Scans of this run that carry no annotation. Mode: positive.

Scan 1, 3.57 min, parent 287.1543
#1 92.0528: 111
#2 95.0898: 50
#3 105.0739: 46
#4 107.0536: 58
#5 108.0466: 132
#6 110.0743: 79
#7 119.0903: 51
#8 120.0846: 44
#9 121.0686: 41
#10 121.1049: 44
#11 123.0843: 41
#12 151.0758: 42
#13 156.0150: 174
#14 158.0636: 50
#15 161.1390: 40
#16 175.1154: 46
#17 214.1023: 54
#18 215.1286: 1000
#19 216.1306: 41
#20 285.1612: 52

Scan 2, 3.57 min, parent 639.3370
#1 116.0737: 328
#2 120.0839: 212
#3 187.1473: 104
#4 200.0940: 124
#5 218.1046: 193
#6 236.1149: 197
#7 251.1411: 163
#8 263.1412: 1000
#9 264.1443: 170
#10 265.1564: 303
#11 269.1517: 112
#12 279.1358: 283
#13 293.1519: 301
#14 295.1676: 554
#15 296.1707: 108
#16 297.1470: 156
#17 313.1781: 565
#18 323.1627: 500
#19 331.1882: 448
#20 341.1729: 370
#21 349.1980: 110
#22 359.1830: 205
#23 440.2193: 245
#24 470.2299: 268
#25 488.2397: 126
#26 555.2828: 154
#27 585.2927: 165
#28 621.3136: 118

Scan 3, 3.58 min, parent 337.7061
#1 84.0863: 101
#2 86.1009: 203
#3 103.0581: 59
#4 110.0745: 120
#5 116.0734: 41
#6 120.0844: 1000
#7 121.0874: 62
#8 121.1045: 47
#9 129.1034: 49
#10 130.0680: 76
#11 132.0836: 119
#12 136.0781: 75
#13 143.0480: 92
#14 147.1165: 93
#15 159.0939: 116
#16 175.1207: 42
#17 176.1109: 45
#18 177.0821: 43
#19 177.1045: 220
#20 187.0889: 44
#21 195.0923: 57
#22 272.1736: 79
#23 274.1227: 159
#24 274.1802: 40
#25 302.1156: 69
#26 302.1747: 85

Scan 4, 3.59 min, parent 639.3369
#1 116.0740: 340
#2 120.0844: 251
#3 187.1469: 135
#4 200.0945: 129
#5 218.1049: 250
#6 236.1149: 234
#7 251.1416: 205
#8 263.1413: 1000
#9 264.1451: 172
#10 265.1565: 348
#11 269.1517: 155
#12 279.1359: 338
#13 293.1518: 308
#14 295.1674: 625
#15 296.1707: 108
#16 297.1474: 173
#17 313.1779: 625
#18 314.1815: 114
#19 323.1621: 497
#20 331.1886: 486
#21 341.1725: 359
#22 349.1990: 116
#23 359.1826: 214
#24 440.2193: 231
#25 470.2296: 264
#26 488.2400: 107
#27 555.2830: 150
#28 585.2946: 167

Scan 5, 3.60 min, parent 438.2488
#1 72.0851: 40
#2 119.0528: 74
#3 147.0471: 1000
#4 148.0503: 104
#5 201.0579: 78
#6 204.1045: 613
#7 205.1071: 93
#8 206.1203: 78
#9 221.1301: 61
#10 229.1571: 52
#11 274.1936: 42
#12 275.1784: 192
#13 292.2043: 435
#14 293.2086: 74
#15 323.0930: 144

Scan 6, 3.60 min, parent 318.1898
#1 120.0839: 50
#2 130.0684: 146
#3 132.0844: 377
#4 133.0872: 44
#5 142.0678: 85
#6 144.0840: 295
#7 159.0947: 1000
#8 160.0980: 114
#9 170.0632: 156
#10 301.1568: 58

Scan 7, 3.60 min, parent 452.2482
#1 86.1001: 94
#2 100.0790: 364
#3 120.0846: 88
#4 146.0842: 1000
#5 147.0886: 65
#6 156.0706: 55
#7 187.1463: 46
#8 213.1631: 61
#9 229.1552: 42
#10 241.1558: 66
#11 259.1672: 206

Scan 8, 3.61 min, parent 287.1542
#1 215.1276: 1000
#2 216.1311: 65

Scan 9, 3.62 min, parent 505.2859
#1 70.0697: 300
#2 86.1002: 794
#3 110.0747: 478
#4 120.0848: 514
#5 132.1041: 195
#6 137.0626: 277
#7 159.0937: 215
#8 197.1305: 144
#9 199.1846: 206
#10 201.1254: 186
#11 205.1010: 169
#12 215.1423: 160
#13 229.1563: 838
#14 230.1595: 187
#15 236.1308: 918
#16 237.1341: 201
#17 252.1122: 259
#18 263.1413: 195
#19 279.1364: 1000
#20 280.1375: 163
#21 318.6804: 185
#22 323.0886: 296
#23 409.2214: 155
#24 437.2138: 198
#25 438.1757: 146
#26 485.2658: 379
#27 502.2895: 322
#28 503.2959: 233

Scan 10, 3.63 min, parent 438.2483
#1 86.1016: 142
#2 119.0522: 82
#3 120.0849: 123
#4 145.0312: 127
#5 146.0373: 116
#6 147.0474: 607
#7 204.1048: 319
#8 206.1200: 161
#9 229.1551: 115
#10 263.0721: 125
#11 265.0887: 148
#12 275.1761: 131
#13 290.0824: 128
#14 291.0675: 385
#15 292.2042: 231
#16 293.0829: 118
#17 320.1332: 147
#18 323.0950: 99
#19 347.1378: 151
#20 348.1256: 1000
#21 349.1280: 138
#22 362.1416: 101
#23 363.1996: 93
#24 418.2104: 78
#25 419.1986: 354
#26 420.1987: 104
#27 435.2215: 86
#28 436.2251: 625

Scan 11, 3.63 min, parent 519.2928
#1 86.1010: 322
#2 98.0634: 69
#3 116.0738: 554
#4 117.0776: 75
#5 120.0842: 659
#6 136.0795: 69
#7 150.0620: 73
#8 156.0799: 64
#9 159.0971: 67
#10 171.1151: 76
#11 173.1313: 498
#12 183.1512: 122
#13 199.1829: 84
#14 201.1249: 234
#15 206.1195: 232
#16 207.0818: 75
#17 211.1466: 1000
#18 212.1487: 121
#19 229.1566: 471
#20 230.1599: 62
#21 239.1416: 463
#22 240.1448: 92
#23 257.1527: 266
#24 258.1532: 74
#25 263.1414: 673
#26 264.1458: 105
#27 320.1632: 76
#28 425.2452: 111

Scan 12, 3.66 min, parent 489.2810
#1 70.0704: 71
#2 84.0852: 66
#3 86.1004: 287
#4 98.1007: 172
#5 99.0589: 71
#6 110.0741: 74
#7 116.0747: 316
#8 120.0835: 545
#9 121.0884: 52
#10 130.0896: 59
#11 136.0783: 73
#12 145.0642: 1000
#13 146.0653: 103
#14 147.1158: 75
#15 155.1202: 53
#16 159.0923: 59
#17 171.1513: 204
#18 180.1042: 67
#19 187.1490: 53
#20 199.1463: 921
#21 200.1487: 100
#22 227.1418: 384
#23 228.1447: 56
#24 229.1565: 95
#25 231.1379: 62
#26 233.1656: 131
#27 260.2016: 53
#28 263.1440: 223

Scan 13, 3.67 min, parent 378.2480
#1 70.0706: 55
#2 72.0864: 278
#3 84.0847: 63
#4 86.1005: 848
#5 87.1028: 60
#6 93.0749: 80
#7 104.0568: 64
#8 110.0741: 118
#9 120.0840: 1000
#10 121.0875: 91
#11 126.0255: 55
#12 130.0900: 65
#13 131.0891: 63
#14 132.1045: 50
#15 166.0891: 123
#16 172.1180: 166
#17 176.1089: 172
#18 185.1678: 444
#19 187.1122: 55
#20 187.1469: 161
#21 213.1628: 86
#22 217.1375: 157
#23 221.1313: 82
#24 233.1533: 67
#25 263.1447: 56
#26 279.1748: 54
#27 303.1425: 65
#28 304.1472: 135

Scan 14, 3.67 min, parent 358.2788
#1 84.0854: 56
#2 86.1004: 1000
#3 87.1040: 41
#4 110.0751: 105
#5 120.0835: 56
#6 132.0848: 56
#7 159.0951: 102
#8 170.0618: 45
#9 199.1824: 427
#10 200.1840: 59
#11 227.1786: 45
#12 245.1863: 106
#13 289.1642: 156

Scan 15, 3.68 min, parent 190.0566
#1 89.0429: 66
#2 116.0528: 652
#3 144.0475: 1000
#4 145.0515: 66
#5 162.0575: 756
#6 163.0605: 75

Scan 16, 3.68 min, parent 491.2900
#1 70.0704: 103
#2 84.0860: 93
#3 86.1003: 623
#4 98.1000: 142
#5 99.0619: 85
#6 110.0742: 147
#7 116.0747: 326
#8 120.0846: 845
#9 121.0862: 79
#10 130.0899: 129
#11 136.0797: 215
#12 145.0640: 991
#13 147.1150: 87
#14 159.0933: 140
#15 166.0883: 88
#16 171.1517: 265
#17 173.1327: 115
#18 199.1472: 1000
#19 200.1496: 147
#20 201.1252: 156
#21 227.1412: 450
#22 228.1408: 83
#23 229.1192: 110
#24 231.0991: 104
#25 233.1656: 234
#26 260.2000: 81
#27 263.1407: 292
#28 327.1305: 136

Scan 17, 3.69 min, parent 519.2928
#1 86.1003: 256
#2 100.0794: 115
#3 116.0739: 722
#4 118.0896: 1000
#5 120.0840: 871
#6 121.0867: 71
#7 136.0769: 105
#8 156.0798: 75
#9 159.1158: 70
#10 173.1303: 83
#11 183.1521: 132
#12 200.1421: 82
#13 201.1263: 81
#14 206.1182: 75
#15 211.1465: 925
#16 212.1497: 215
#17 229.1578: 396
#18 231.1731: 967
#19 232.1744: 80
#20 233.1667: 93
#21 239.1421: 423
#22 257.1528: 204
#23 258.1563: 68
#24 259.1670: 355
#25 263.1410: 843
#26 264.1439: 145
#27 406.2312: 151
#28 517.2639: 78

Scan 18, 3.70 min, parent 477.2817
#1 86.1005: 55
#2 116.0740: 317
#3 120.0842: 434
#4 121.0873: 44
#5 142.1252: 48
#6 187.1469: 1000
#7 188.1501: 120
#8 215.1415: 291
#9 216.1453: 42
#10 263.1412: 318
#11 264.1437: 56
#12 354.2283: 43

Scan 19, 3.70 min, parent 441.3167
#1 70.0700: 255
#2 86.1012: 391
#3 98.0639: 222
#4 110.0743: 269
#5 115.0894: 196
#6 120.0844: 641
#7 136.0775: 183
#8 147.0477: 161
#9 156.0789: 104
#10 157.1115: 475
#11 169.1370: 271
#12 183.1516: 118
#13 185.1691: 216
#14 187.1477: 120
#15 197.1304: 135
#16 201.0565: 111
#17 206.1185: 249
#18 213.1628: 132
#19 223.1571: 109
#20 225.0940: 678
#21 226.0974: 140
#22 229.1573: 1000
#23 230.1601: 158
#24 233.0939: 104
#25 267.1045: 209
#26 269.1639: 182
#27 285.1145: 379
#28 323.0920: 99

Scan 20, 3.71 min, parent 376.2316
#1 70.0699: 176
#2 72.0860: 45
#3 86.1005: 183
#4 93.0734: 55
#5 104.0547: 41
#6 110.0746: 127
#7 120.0838: 1000
#8 121.0885: 62
#9 135.0456: 43
#10 137.0263: 134
#11 137.0619: 51
#12 149.0624: 240
#13 166.0874: 52
#14 169.1350: 44
#15 172.1184: 126
#16 183.1519: 92
#17 188.0726: 86
#18 195.0681: 56
#19 211.1505: 49
#20 217.1380: 209
#21 218.1443: 44
#22 219.1529: 163
#23 229.1577: 159
#24 233.1676: 70
#25 263.1412: 570
#26 264.1436: 106
#27 279.1725: 51
#28 303.1409: 151

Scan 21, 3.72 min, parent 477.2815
#1 86.1006: 78
#2 101.0747: 41
#3 116.0740: 324
#4 120.0841: 451
#5 121.0867: 46
#6 142.1258: 48
#7 187.1470: 1000
#8 188.1505: 114
#9 215.1419: 271
#10 263.1411: 292
#11 264.1434: 50

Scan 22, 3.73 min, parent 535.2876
#1 86.1005: 157
#2 112.0790: 58
#3 116.0741: 472
#4 120.0844: 414
#5 121.0873: 48
#6 130.0900: 109
#7 132.0687: 563
#8 159.0814: 53
#9 201.1252: 45
#10 225.1624: 259
#11 227.1417: 50
#12 243.1742: 90
#13 245.1520: 1000
#14 246.1541: 114
#15 253.1572: 159
#16 263.1417: 633
#17 264.1451: 109
#18 273.1472: 377
#19 274.1506: 66
#20 533.2620: 71

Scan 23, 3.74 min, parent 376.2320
#1 70.0699: 71
#2 72.0858: 119
#3 86.1004: 280
#4 110.0751: 46
#5 120.0842: 1000
#6 121.0860: 57
#7 149.0639: 49
#8 159.0950: 78
#9 166.0896: 83
#10 172.1190: 129
#11 180.1032: 41
#12 183.1506: 41
#13 185.1671: 159
#14 217.1410: 125
#15 219.1505: 68
#16 229.1566: 82
#17 263.1414: 166
#18 279.1741: 144

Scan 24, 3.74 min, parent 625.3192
#1 86.0998: 47
#2 116.0743: 90
#3 120.0834: 57
#4 204.0883: 57
#5 222.0999: 253
#6 251.1403: 60
#7 263.1407: 211
#8 279.1380: 41
#9 281.1499: 85
#10 299.1618: 81
#11 309.1443: 44
#12 317.1724: 58
#13 327.1570: 49
#14 335.1818: 139
#15 363.1782: 75
#16 393.9725: 41
#17 477.9901: 54
#18 540.0057: 86
#19 558.0182: 47
#20 622.0296: 1000
#21 623.0336: 247

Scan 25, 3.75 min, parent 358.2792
#1 86.1006: 1000
#2 87.1040: 41
#3 132.1053: 48
#4 199.1831: 355
#5 227.1781: 41
#6 245.1895: 193

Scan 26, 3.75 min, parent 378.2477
#1 70.0700: 72
#2 72.0862: 168
#3 86.1008: 481
#4 87.1042: 47
#5 103.0569: 48
#6 104.0551: 57
#7 105.0735: 41
#8 107.0542: 49
#9 107.0891: 46
#10 110.0758: 54
#11 120.0839: 1000
#12 121.0881: 64
#13 121.1040: 45
#14 132.0847: 41
#15 149.0625: 81
#16 159.0963: 49
#17 166.0903: 133
#18 172.1195: 59
#19 175.1187: 43
#20 180.1023: 49
#21 185.1681: 477
#22 213.1611: 73
#23 217.1404: 74
#24 229.1549: 73
#25 263.1426: 121
#26 279.1729: 197

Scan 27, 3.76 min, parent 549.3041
#1 86.1008: 79
#2 100.0801: 143
#3 116.0742: 341
#4 120.0843: 321
#5 144.1056: 49
#6 146.0843: 1000
#7 147.0876: 91
#8 239.1779: 334
#9 240.1806: 40
#10 241.1570: 42
#11 257.1877: 46
#12 259.1678: 773
#13 260.1700: 111
#14 263.1415: 560
#15 264.1452: 97
#16 267.1727: 140
#17 287.1627: 397
#18 288.1652: 53
#19 414.2406: 43
#20 434.2319: 51

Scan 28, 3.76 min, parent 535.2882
#1 86.0646: 73
#2 86.1006: 149
#3 112.0791: 79
#4 116.0743: 458
#5 120.0842: 423
#6 121.0852: 58
#7 130.0893: 145
#8 132.0688: 689
#9 133.0715: 59
#10 136.0790: 62
#11 159.0832: 45
#12 166.0887: 55
#13 187.1481: 86
#14 215.1410: 46
#15 225.1626: 296
#16 227.1433: 52
#17 243.1717: 109
#18 245.1519: 1000
#19 246.1556: 152
#20 253.1565: 205
#21 263.1419: 644
#22 264.1461: 85
#23 271.1673: 58
#24 273.1468: 419
#25 274.1495: 51
#26 533.2582: 44

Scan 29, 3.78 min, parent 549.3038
#1 86.1006: 58
#2 100.0792: 120
#3 116.0738: 291
#4 120.0844: 231
#5 144.1050: 44
#6 146.0843: 1000
#7 147.0878: 68
#8 213.1624: 44
#9 239.1779: 230
#10 241.1578: 46
#11 259.1675: 674
#12 260.1703: 121
#13 263.1413: 447
#14 264.1437: 67
#15 267.1724: 85
#16 287.1624: 321
#17 288.1664: 61
#18 434.2281: 47

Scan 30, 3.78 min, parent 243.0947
#1 118.0689: 45
#2 130.0683: 74
#3 145.0792: 164
#4 157.0702: 46
#5 170.0746: 225
#6 172.0899: 1000
#7 173.0926: 84
#8 198.0688: 773
#9 199.0712: 85
#10 200.0850: 130
#11 216.0793: 711
#12 217.0831: 61

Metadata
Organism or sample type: Mus musculus
Instrument: impact
Preparation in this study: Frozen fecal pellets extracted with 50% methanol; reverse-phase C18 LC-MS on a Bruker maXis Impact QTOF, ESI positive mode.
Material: feces
Health: Chagas disease (infected)
Extract: 50% methanol
Time: day 3 post-infection
Method: LC-MS C18 positive ESI, maXis Impact
Latitude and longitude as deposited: 32.84 N, 117.26 W
Infection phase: post
Treatment: Trypanosoma cruzi infection (CL+Luc)
Tags: Chagas, fecal, Trypanosoma cruzi
